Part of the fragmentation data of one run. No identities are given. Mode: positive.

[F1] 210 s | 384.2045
strong (>30%): 70.0264 215.1201
medium (5-30%): 86.0608 110.0401 116.0393 120.0499 127.0568 139.0220 142.0582 184.1445 203.0965 207.0946 208.1005 216.1228 217.1135 237.1379 239.1152 266.1465 267.1189 267.1534 302.1481 384.2014

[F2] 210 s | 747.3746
strong (>30%): 233.1104 261.1077
medium (5-30%): 70.0266 86.0605 116.0396 211.1244 234.1140 262.1110 279.1209 372.1820 376.1782 377.1812 469.2396 470.2419
weak (<5%): 183.1272 604.3107

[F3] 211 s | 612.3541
strong (>30%): 171.1254 199.0867 199.1230 227.0837 245.0981 342.1711 344.1710 455.2608 583.3229
medium (5-30%): 70.0263 120.0507 197.1071 200.1258 217.1140 229.1001 229.1356 298.1999 345.1741 427.2643 472.2871 555.3278 584.3254

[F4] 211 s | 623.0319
strong (>30%): 477.9853 540.0042 558.0162 623.0319
medium (5-30%): 171.1247 183.1267 199.1228 289.9296 331.9429 351.9492 393.9637 413.9711 415.9655 455.9826 457.9776 475.9900 541.0074
weak (<5%): 229.1363 329.9472 333.9369 353.9456 373.9549

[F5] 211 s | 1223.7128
strong (>30%): 583.3232 880.5340 926.5027 927.5078 1223.7111
medium (5-30%): 342.1711 344.1713 455.2607 472.2360 584.3264 639.3881 682.3968 752.4715 753.4751 827.4327 828.4355 881.5380 882.5404 928.5103 1025.5720 1026.5791 1221.6956

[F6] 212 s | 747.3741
strong (>30%): 233.1106 261.1080
medium (5-30%): 70.0263 86.0604 116.0396 136.0479 183.1260 211.1252 229.1369 234.1135 262.1103 279.1196 372.1829 376.1778 377.1805 420.2174 469.2394
weak (<5%): 470.2410

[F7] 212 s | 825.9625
strong (>30%): 227.0841 344.1708 583.3235 725.4201
medium (5-30%): 197.1070 199.0865 229.0987 229.1360 230.0954 244.1122 296.1845 326.1954 331.1497 345.1740 395.2599 455.2576 584.3270 608.3405 626.3495 707.4129 708.4097 726.4236

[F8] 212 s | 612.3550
strong (>30%): 142.0948 171.1250 199.0865 199.1243 227.0843 229.1359 245.0979 342.1721 344.1716 455.2608 583.3210 584.3251
medium (5-30%): 70.0263 116.0390 197.1085 200.1253 217.1131 229.0991 230.0956 244.1119 345.1749 555.3264

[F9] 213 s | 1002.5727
strong (>30%): 229.1363 383.2205 627.3501
medium (5-30%): 213.1400 217.1138 230.0957 230.1400 244.1121 245.1087 286.1635 326.1954 344.1715 376.2154 384.2243 399.1956 408.1855 473.2735 620.3448 628.3524 790.4142 791.4199 1002.5712

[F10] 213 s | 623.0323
strong (>30%): 477.9843 540.0042 558.0150 623.0317
medium (5-30%): 183.1269 211.1241 229.1370 275.0989 289.9298 331.9429 351.9494 393.9632 413.9696 415.9653 455.9818 457.9781 475.9892 541.0069
weak (<5%): 303.0969 353.9445 478.9855

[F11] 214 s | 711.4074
strong (>30%): 227.0839 344.1711 583.3230
medium (5-30%): 70.0264 197.1077 199.0862 229.1005 229.1367 230.0969 247.1118 296.1842 298.1633 326.1606 326.1966 342.1718 345.1743 397.2369 398.2386 455.2602 496.3091 497.3136 584.3238

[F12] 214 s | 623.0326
strong (>30%): 477.9846 540.0036 623.0318
medium (5-30%): 183.1263 211.1244 229.1364 275.0996 289.9281 331.9431 351.9505 393.9630 413.9702 415.9661 455.9818 457.9771 475.9887 541.0052 558.0142
weak (<5%): 269.9242 287.9338 353.9444 373.9556

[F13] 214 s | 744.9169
strong (>30%): 169.1096 229.1366 338.1250 437.1977 473.2716
medium (5-30%): 70.0259 183.1265 197.1070 211.1248 215.1184 230.0947 230.1396 233.1103 244.1128 326.1975 409.2001 410.2047 438.2001 474.2733 550.2864 622.0273 686.3992

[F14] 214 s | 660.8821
strong (>30%): 227.0841 296.1836 344.1713 583.3222
medium (5-30%): 70.0265 86.0605 169.1093 197.1066 199.0864 228.0865 229.1002 229.1354 245.0982 247.1124 295.1757 326.1603 342.1708 345.1745 395.2577 455.2598 492.3138 584.3268

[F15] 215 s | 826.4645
strong (>30%): 211.1243 227.0861 229.1353 230.0951 244.1118 245.0969 326.1959 344.1709 583.3229
medium (5-30%): 116.0396 183.1273 215.1185 296.1855 342.1727 360.1825 455.2590 473.2710 584.3236 715.3763 725.4239 823.4225 824.4415

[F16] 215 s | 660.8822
strong (>30%): 197.1081 227.0842 296.1835 344.1714 583.3229
medium (5-30%): 70.0261 86.0604 120.0510 169.1095 199.0869 229.1003 229.1360 230.0973 245.1014 247.1110 297.1863 342.1702 345.1751 395.2580 427.2640 455.2599 584.3261

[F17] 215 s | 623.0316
strong (>30%): 477.9839 540.0031 558.0152 623.0316
medium (5-30%): 183.1261 211.1241 289.9287 331.9417 351.9503 393.9624 413.9702 415.9650 455.9809 457.9791 475.9889 541.0052
weak (<5%): 229.1368 269.9218 333.9369 353.9464 373.9530

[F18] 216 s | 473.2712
strong (>30%): 118.0344 174.1039 215.0988 215.1181 231.1311 259.1281 360.1819
medium (5-30%): 70.0261 86.0598 91.0191 116.0396 119.0377 120.0501 145.0737 169.1101 175.1081 216.1019 216.1222 232.1332 243.0964 260.1314 361.1879

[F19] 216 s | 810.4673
strong (>30%): 360.1819
medium (5-30%): 215.1184 229.1359 244.1131 263.1237 326.1961 361.1848
weak (<5%): 211.1240 264.1258 344.1711 638.3531

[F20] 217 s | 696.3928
strong (>30%): 200.1187 245.0962 583.3224
medium (5-30%): 70.0265 86.0606 120.0498 183.1270 195.0917 211.1242 217.1145 228.1152 229.1361 246.1013 326.1949 342.1706 358.2031 427.2643 455.2599 472.2872 486.2684 584.3259 638.3506

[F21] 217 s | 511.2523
strong (>30%): 227.0995 255.0963
medium (5-30%): 130.0362 228.1024 229.1361 256.0994 283.0933
weak (<5%): 284.0971

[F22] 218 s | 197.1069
strong (>30%): 70.0271 98.0259 124.0821 154.0472 169.1096 197.1071
medium (5-30%): 72.0429 100.0423 124.9894 126.0496 132.9284 137.0439 141.1115 153.0399 180.0771
weak (<5%): 156.0556

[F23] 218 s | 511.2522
strong (>30%): 227.0995 255.0964
medium (5-30%): 130.0362 228.1027 229.1360 256.0998 283.0940
weak (<5%): 70.0261

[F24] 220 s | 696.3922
strong (>30%): 245.0961 583.3234
medium (5-30%): 70.0262 86.0605 116.0395 120.0508 183.1270 200.1184 211.1253 215.1196 228.1163 229.1359 230.0962 244.1121 246.1007 326.1944 342.1707 344.1735 455.2595 472.2880 584.3258 638.3533

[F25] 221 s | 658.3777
strong (>30%): 229.1357 245.0965 583.3242
medium (5-30%): 70.0264 86.0607 116.0393 120.0501 183.1266 211.1232 215.1189 217.1152 244.1099 246.1010 326.1956 342.1735 344.1732 360.1823 427.2625 455.2557 456.2630 472.2862 584.3276

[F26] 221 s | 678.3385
strong (>30%): 183.1263 211.1240 325.1293 353.1255
medium (5-30%): 116.0397 184.1303 212.1277 229.1362 258.0464 326.1322 326.1954 354.1282 450.1823
weak (<5%): 240.0332 327.1983 563.2690

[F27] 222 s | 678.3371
strong (>30%): 183.1265 211.1241 325.1294 353.1253
medium (5-30%): 116.0394 184.1300 212.1268 229.1358 258.0466 326.1323 326.1957 354.1282 450.1834
weak (<5%): 327.1980 563.2678

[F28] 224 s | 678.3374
strong (>30%): 183.1265 211.1243 325.1288 353.1259
medium (5-30%): 70.0262 116.0393 184.1283 212.1264 229.1359 258.0470 326.1312 326.1956 354.1270 450.1848 563.2693
weak (<5%): 244.1121 327.1990

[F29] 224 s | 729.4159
strong (>30%): 200.1179 227.0838 344.1713 583.3229
medium (5-30%): 70.0265 199.0861 201.1034 211.1246 217.1162 228.1151 229.0992 229.1355 244.1115 245.1065 326.1587 342.1704 345.1739 455.2594 472.2869 486.2691 584.3251 638.3517

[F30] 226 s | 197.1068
strong (>30%): 70.0261 98.0263 124.0827 154.0466 197.1066
medium (5-30%): 72.0421 99.0291 100.0404 111.9936 124.9890 137.0433 141.1091 153.0396 155.0506 169.1081 180.0780 195.0916
weak (<5%): 72.8967 98.9418 116.9543 155.0002

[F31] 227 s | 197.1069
strong (>30%): 70.0262 98.0266 124.0821 154.0478 169.1092 197.1064
medium (5-30%): 72.0424 80.0115 100.0420 106.9766 111.9943 125.0411 126.0491 135.0627 137.0425 141.1099 147.0642 153.0407 155.0483 180.0782
weak (<5%): 124.9875 126.0126

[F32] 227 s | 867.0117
strong (>30%): 473.2701
medium (5-30%): 229.1357 342.1709 344.1707 376.2154 474.2732 475.2794 583.3235 638.3521
weak (<5%): 217.1141 244.1124 245.1025 279.1566 326.1938 525.2244 572.3405

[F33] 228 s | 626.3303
strong (>30%): 183.1264 211.1240 273.1198 301.1163 623.0317
medium (5-30%): 116.0396 184.1284 206.0359 212.1271 229.1354 274.1228 302.1191 326.1952 398.1742 399.1767 541.0073 624.0341
weak (<5%): 70.0263 178.0378 188.0236

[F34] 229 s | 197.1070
strong (>30%): 70.0259 98.0268 124.0819 154.0470 197.1064
medium (5-30%): 72.0427 100.0427 109.0426 124.9865 125.0405 126.0496 141.1115 153.0418 155.0510 156.0521 169.1095 180.0772
weak (<5%): 111.9969 112.9585 137.0423 148.9904 152.0838

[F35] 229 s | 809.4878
strong (>30%): 473.2708 474.2756
medium (5-30%): 211.1232 229.1353 245.1088 326.1942 342.1729 360.1822 376.2135 475.2757
weak (<5%): 244.1130 751.4439

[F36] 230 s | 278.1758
strong (>30%): 91.0193 105.0372 117.0391 155.0598 178.0546 179.0620 191.0635 203.0649 204.0722 205.0805 218.0897 233.1145 278.1755
medium (5-30%): 115.0233 129.0406 141.0420 190.0556 192.0694 193.0783 217.0812 219.0935 234.1176

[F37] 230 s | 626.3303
strong (>30%): 183.1265 211.1239 273.1198 301.1166 623.0318
medium (5-30%): 70.0259 116.0394 184.1300 206.0359 229.1361 274.1220 302.1204 326.1946 398.1761 541.0056 622.0281 624.0335
weak (<5%): 188.0236 212.1277 399.1759 478.9897

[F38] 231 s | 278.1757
strong (>30%): 91.0194 105.0373 117.0391 155.0597 178.0545 179.0618 191.0633 203.0649 204.0725 205.0808 218.0897 233.1143
medium (5-30%): 84.0444 115.0230 129.0406 141.0421 192.0685 193.0792 217.0821 219.0931 234.1178 278.1752

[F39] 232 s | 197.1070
strong (>30%): 98.0256 124.0823 154.0479 169.1086 197.1077
medium (5-30%): 70.0259 72.0430 98.9420 100.0429 111.9967 125.0399 132.9300 137.0420 141.1108 152.0800 153.0379 180.0780 181.0519
weak (<5%): 113.0427 126.0474 149.0811 153.1149

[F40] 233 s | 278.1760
strong (>30%): 91.0187 105.0367 117.0388 155.0588 179.0624 191.0642 203.0647 204.0724 205.0801 218.0892 233.1148 278.1738
medium (5-30%): 115.0240 129.0401 130.9718 141.0409 178.0554 192.0702 193.0775 217.0812 219.0927 234.1176

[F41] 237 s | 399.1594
strong (>30%): 185.0485 266.1131
medium (5-30%): 167.0354 186.0526 195.0331 213.0455 248.1013 267.1162
weak (<5%): 214.0491 249.1059 325.1281

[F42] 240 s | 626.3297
strong (>30%): 183.1268 211.1246 273.1194 301.1160 623.0315
medium (5-30%): 70.0263 116.0395 184.1301 188.0233 206.0356 212.1275 229.1362 274.1233 302.1194 326.1955 398.1740 478.9883 541.0056 624.0347
weak (<5%): 399.1767 559.0175 622.0259

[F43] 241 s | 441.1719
strong (>30%): 185.0477 266.1122 280.1302
medium (5-30%): 167.0362 195.0336 213.0455 248.0996 267.1149 281.1323 296.0880 308.1279
weak (<5%): 212.0620 262.1204

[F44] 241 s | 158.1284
strong (>30%): 92.9857 130.0361
medium (5-30%): 82.9443 83.9778 111.9952 112.9596 117.0267 130.9718 131.0395 132.0518 143.0442 158.1260
weak (<5%): 98.9425 101.9917 115.0223 121.0023 142.0357 148.9828

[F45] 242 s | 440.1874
strong (>30%): 185.0479 280.1299
medium (5-30%): 130.9719 167.0371 186.0510 195.0320 213.0446 262.1190 266.1145 281.1323
weak (<5%): 308.1219

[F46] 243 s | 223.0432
strong (>30%): 190.9786 207.0121 208.9921
medium (5-30%): 82.9439 91.0220 98.9417 130.9726 136.9781 148.9852 150.9966 154.9918 169.0115 191.9799 192.9757 194.9721 208.0119 209.9922 210.9890
weak (<5%): 170.0111 196.9530

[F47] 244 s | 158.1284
strong (>30%): 92.9852 130.0366
medium (5-30%): 74.9705 82.9451 83.9785 98.9431 98.9856 102.0577 102.9910 111.9967 112.9591 115.0226 121.0040 130.9737 131.0417 132.0522 143.0447 148.9860 158.1277
weak (<5%): 128.0200 133.0243

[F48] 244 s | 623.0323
strong (>30%): 477.9848 540.0034 558.0148 623.0313
medium (5-30%): 269.9213 289.9279 331.9425 351.9501 373.9541 393.9624 395.9580 413.9710 415.9655 455.9819 457.9771 475.9885 541.0077
weak (<5%): 287.9329 291.9250 329.9467 353.9467 478.9828

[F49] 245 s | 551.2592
strong (>30%): 280.1299
medium (5-30%): 185.0468 213.0465 244.1125 264.0980 281.1330 308.1266 309.1298

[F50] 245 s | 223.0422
strong (>30%): 130.9729 190.9801 207.0116 208.9897
medium (5-30%): 79.0168 93.0337 98.9427 112.9586 123.0517 148.9855 150.9986 166.9607 166.9966 167.0333 169.0083 179.0369 192.9787 199.9727 208.0121 209.9926 210.1062

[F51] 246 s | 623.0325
strong (>30%): 477.9845 540.0033 558.0143 623.0317
medium (5-30%): 287.9337 289.9301 331.9430 351.9494 393.9628 413.9701 415.9658 455.9818 457.9771 475.9894 541.0070
weak (<5%): 269.9224 290.9156 349.9536 353.9455 373.9548 395.9592

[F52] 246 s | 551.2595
strong (>30%): 280.1307 308.1275
medium (5-30%): 185.0474 213.0463 244.1124 281.1313 309.1310
weak (<5%): 264.0974

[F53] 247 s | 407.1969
strong (>30%): 407.1967
medium (5-30%): 110.0385 130.9736 148.9875 164.9604 166.9982 197.1098 211.1232 212.1251 351.1299 352.1448 405.2121

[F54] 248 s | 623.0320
strong (>30%): 477.9846 540.0037 558.0146 623.0312
medium (5-30%): 269.9207 287.9336 289.9289 331.9418 351.9502 353.9443 373.9545 393.9621 413.9700 415.9663 455.9817 457.9787 475.9892 541.0064
weak (<5%): 125.9623 290.9131 395.9592 478.9814

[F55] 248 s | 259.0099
strong (>30%): 130.9725 148.9858
medium (5-30%): 98.9412 100.9568 112.9598 166.9975 184.9666
weak (<5%): 107.0164

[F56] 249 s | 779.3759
strong (>30%): 280.1302 308.1270
medium (5-30%): 226.0991 229.1342 281.1338 309.1294 355.1518 472.2366
weak (<5%): 150.9809 357.1701

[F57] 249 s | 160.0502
strong (>30%): 130.0360 160.0510
medium (5-30%): 74.9722 79.9738 82.9430 92.9857 98.9425 111.9944 112.9590 115.0236 117.0287 120.0239 131.0399 132.0524 143.0459 148.9845
weak (<5%): 83.9773 116.0214 133.0235 142.0376 158.0360

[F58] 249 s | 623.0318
strong (>30%): 477.9846 540.0038 558.0147 623.0313
medium (5-30%): 289.9293 331.9424 351.9505 393.9628 413.9699 415.9656 455.9824 457.9785 475.9894 541.0051
weak (<5%): 269.9216 287.9332 290.9143 291.9252 329.9469 352.9341 353.9461 373.9561

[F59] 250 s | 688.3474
strong (>30%): 211.1242 335.1399 363.1351
medium (5-30%): 116.0397 183.1258 184.1287 212.1259 229.1349 268.0555 326.1962 336.1413 364.1372 460.1907
weak (<5%): 148.9855

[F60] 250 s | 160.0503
strong (>30%): 92.9856 130.0358
medium (5-30%): 82.9446 112.9615 115.0232 117.0266 131.0393 132.0520 143.0453 160.0510
weak (<5%): 71.9140 83.9797 148.9843

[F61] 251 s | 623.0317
strong (>30%): 477.9850 540.0038 558.0153 623.0316
medium (5-30%): 269.9218 289.9292 331.9419 351.9500 393.9627 413.9700 415.9661 455.9830 457.9783 475.9889 541.0054
weak (<5%): 291.9245 329.9467 333.9379 353.9460 373.9543 395.9589

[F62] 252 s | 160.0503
strong (>30%): 130.0359 132.0521 143.0454 160.0502
medium (5-30%): 82.9440 83.9789 92.9864 111.9979 115.0229 117.0258 118.0319 120.0254 130.9713 131.0424 142.0334 148.9865 158.0366
weak (<5%): 116.0312 121.0021

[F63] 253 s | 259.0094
strong (>30%): 130.9722 148.9861 166.9972
medium (5-30%): 98.9412 100.9566 112.9590 166.9510 168.9507
weak (<5%): 107.0202 134.9674 184.9657

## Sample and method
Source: Staphylococcus sp.
Acquired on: impact HD
Medium: TSB
Extract: SPE HLB, 100% MeOH elution
Material: culture extract of skin isolate
Setting: human skin isolate
Study: Human Skin Microbiome Isolates
